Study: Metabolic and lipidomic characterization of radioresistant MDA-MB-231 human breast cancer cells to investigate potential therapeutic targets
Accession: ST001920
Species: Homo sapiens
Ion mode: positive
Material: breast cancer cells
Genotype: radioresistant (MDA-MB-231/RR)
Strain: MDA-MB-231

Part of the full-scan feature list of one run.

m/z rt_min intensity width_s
775.4 0.09 2.2e4 3
704.0 0.09 2.0e4 1
598.6 0.09 1.8e4 8
772.3 0.09 1.8e4 3
1015.3 0.09 1.8e4 6
1044.5 0.09 1.6e4 5
1168.4 0.09 2.7e4 4
986.3 0.09 2.5e4 5
756.5 0.09 2.4e4 4
1070.8 0.09 2.2e4 6
735.6 0.09 2.1e4 7
834.1 0.09 2.0e4 2
721.6 0.09 1.9e4 1
1057.7 0.09 1.8e4 3
485.2 0.09 1.6e4 2
983.3 0.09 1.6e4 3
798.9 0.09 2.6e4 4
799.7 0.09 2.4e4 3
753.4 0.09 2.1e4 2
641.1 0.09 2.1e4 5
812.4 0.09 1.9e4 9
794.9 0.09 1.9e4 3
1070.5 0.09 1.9e4 5
1027.9 0.09 1.8e4 0
1039.1 0.09 1.8e4 5
780.7 0.09 1.8e4 3
1055.3 0.09 1.7e4 3
1088.1 0.09 1.6e4 2
791.3 0.10 2.4e4 4
612.3 0.10 2.3e4 4
811.4 0.10 2.2e4 9
773.1 0.10 2.0e4 2
770.5 0.10 1.8e4 3
624.1 0.10 1.7e4 2
813.6 0.10 1.7e4 2
585.1 0.10 3.3e4 5
522.9 0.10 2.1e4 5
831.3 0.10 2.0e4 7
537.1 0.10 1.9e4 15
797.2 0.10 3.3e4 1
